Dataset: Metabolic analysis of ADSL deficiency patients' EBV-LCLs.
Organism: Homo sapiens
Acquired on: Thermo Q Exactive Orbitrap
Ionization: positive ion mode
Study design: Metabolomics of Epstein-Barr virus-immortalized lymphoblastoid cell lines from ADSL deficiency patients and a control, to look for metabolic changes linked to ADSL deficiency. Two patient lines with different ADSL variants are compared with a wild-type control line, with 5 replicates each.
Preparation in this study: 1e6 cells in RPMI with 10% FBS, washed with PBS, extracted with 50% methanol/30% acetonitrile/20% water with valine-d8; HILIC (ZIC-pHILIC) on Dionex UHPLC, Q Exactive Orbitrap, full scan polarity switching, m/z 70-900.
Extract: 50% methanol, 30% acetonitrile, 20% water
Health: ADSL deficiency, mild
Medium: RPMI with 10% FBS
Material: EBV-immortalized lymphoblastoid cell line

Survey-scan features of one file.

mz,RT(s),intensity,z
131.049,224,1.0e5,-
159.113,224,9.0e4,-
231.133,224,9.0e4,-
134.081,224,7.2e4,-
139.018,225,3.4e5,-
261.088,225,2.1e5,-
242.284,225,1.8e5,-
118.065,225,1.7e5,-
194.129,225,7.9e4,-
236.073,227,2.7e5,-
144.081,227,1.5e5,-
149.060,227,1.1e5,-
102.068,227,1.0e5,-
107.049,227,8.8e4,-
107.967,227,8.2e4,-
209.069,227,7.4e4,-
328.011,228,4.2e5,-
332.005,228,1.7e5,-
227.139,228,1.6e5,-
180.159,228,9.8e4,-
224.128,228,7.9e4,-
283.175,228,7.5e4,-
275.104,229,2.6e5,-
302.147,230,1.2e5,-
255.091,230,1.2e5,-
305.186,230,8.7e4,-
298.114,230,7.4e4,-
142.117,230,7.2e4,-
174.014,232,4.9e5,-
303.056,232,3.3e5,-
258.991,232,1.5e5,-
204.113,232,1.1e5,-
627.087,232,1.1e5,-
131.118,232,7.8e4,-
261.121,233,8.0e5,1
193.095,233,3.4e5,-
139.098,233,3.4e5,-
476.063,233,1.8e5,-
268.154,233,9.7e4,-
210.112,233,7.8e4,-
188.111,233,7.3e4,-
215.023,233,7.2e4,-
325.038,234,5.4e5,1
202.071,234,2.1e5,-
342.202,234,1.3e5,-
347.020,234,9.7e4,-
536.126,234,8.7e4,-
269.111,234,7.8e4,-
101.067,234,7.6e4,-
385.101,235,3.1e5,-
212.109,235,9.1e4,-
199.180,235,8.0e4,-
300.180,235,7.3e4,-
200.054,237,2.3e5,-
175.002,237,1.1e5,-
202.144,237,9.2e4,-
228.084,237,8.8e4,-
130.065,237,7.3e4,-
187.108,238,6.2e5,-
131.053,238,5.4e5,-
251.000,238,3.8e5,-
84.044,238,2.4e5,-
184.061,238,2.2e5,-
215.040,238,1.8e5,-
277.105,238,1.5e5,-
240.109,238,1.4e5,-
263.061,238,1.2e5,-
130.123,238,1.0e5,-
149.100,238,9.0e4,-
259.092,238,8.8e4,-
155.107,238,8.3e4,-
212.063,238,8.2e4,-
155.118,238,7.6e4,-
216.066,239,7.1e5,-
214.006,239,1.9e5,-
174.992,239,9.2e4,-
263.168,239,8.0e4,-
143.107,239,7.2e4,-
195.996,241,3.0e5,-
217.118,241,2.9e5,-
215.094,241,1.2e5,-
601.333,241,9.5e4,-
283.175,241,8.5e4,-
190.957,241,8.1e4,-
358.050,241,8.1e4,-
223.169,241,7.3e4,-
392.287,241,7.2e4,-
201.124,242,2.6e5,-
298.083,242,1.7e5,-
279.978,242,1.3e5,-
172.110,242,8.9e4,-
211.144,242,8.7e4,-
262.165,243,5.6e5,-
306.181,243,1.6e5,-
201.087,243,1.1e5,-
229.141,243,8.2e4,-
214.253,243,7.3e4,-
183.113,246,1.6e5,-
172.080,246,1.4e5,-
102.068,246,1.0e5,-
409.020,246,9.9e4,-
215.103,246,7.9e4,-
454.080,246,7.6e4,-
455.188,247,2.7e5,1
196.097,247,8.5e4,-
141.066,248,6.7e5,-
234.145,248,3.5e5,-
76.076,248,2.5e5,-
335.158,248,2.0e5,-
186.185,248,8.0e4,-
333.189,248,7.1e4,-
98.984,249,2.9e5,-
266.054,249,1.3e5,-
182.118,249,7.1e4,-
261.144,251,1.2e5,-
164.092,252,1.9e5,-
461.168,252,1.8e5,-
343.049,252,1.0e5,-
243.134,252,7.9e4,-
84.057,252,7.3e4,-
132.096,253,3.4e5,-
132.110,253,1.2e5,-
403.112,253,1.2e5,-
247.129,254,9.6e4,-
132.093,254,9.4e4,-
483.408,254,8.8e4,-
132.122,254,8.1e4,-
168.069,254,7.7e4,-
370.234,256,6.3e5,-
211.069,256,4.0e5,-
132.107,256,3.9e5,-
134.106,256,3.0e5,-
192.024,256,2.9e5,-
214.099,256,2.2e5,-
212.106,256,2.0e5,-
133.108,256,1.7e5,-
132.061,256,1.7e5,-
212.127,256,1.5e5,-
225.123,256,1.3e5,-
258.109,256,1.2e5,-
158.096,256,1.0e5,-
244.079,256,9.9e4,-
117.102,256,9.9e4,-
732.552,256,9.8e4,-
212.081,256,8.8e4,-
327.090,256,8.4e4,-
283.175,256,7.1e4,-
165.102,256,7.1e4,-
148.060,257,4.6e5,-
132.097,257,4.3e5,-
132.106,257,4.1e5,-
132.117,257,3.5e5,-
116.071,257,2.7e5,-
132.087,257,2.2e5,-
132.109,257,2.0e5,-
514.312,257,1.6e5,-
132.143,257,1.3e5,-
206.102,257,1.1e5,-
262.144,257,1.0e5,-
132.076,257,8.6e4,-
124.076,257,8.1e4,-
106.086,258,4.6e5,-
133.099,258,2.1e5,-
212.084,258,2.1e5,-
161.092,258,2.1e5,-
205.119,258,1.7e5,-
434.312,258,1.5e5,-
186.222,258,9.9e4,-
239.089,258,9.4e4,-
546.487,258,9.4e4,-
462.097,258,9.1e4,-
225.148,258,8.7e4,-
204.106,259,3.3e5,-
132.097,259,2.9e5,-
132.095,259,1.9e5,-
139.050,259,1.3e5,-
371.237,259,1.2e5,-
212.065,259,9.7e4,-
167.095,259,8.9e4,-
250.051,261,5.7e5,-
235.080,261,4.4e5,-
273.167,261,2.7e5,-
172.060,261,2.0e5,-
204.142,261,1.7e5,-
229.141,261,1.3e5,-
204.040,261,1.1e5,-
129.102,262,4.2e5,-
445.165,262,2.7e5,-
98.984,262,2.6e5,-
209.092,262,2.1e5,-
106.050,262,1.9e5,-
251.175,262,1.0e5,-
343.189,262,1.0e5,-
269.111,262,9.7e4,-
395.355,263,1.2e5,-
252.188,263,1.2e5,-
117.091,263,8.7e4,-
126.066,263,8.6e4,-
169.097,264,1.5e5,-
97.991,264,1.3e5,-
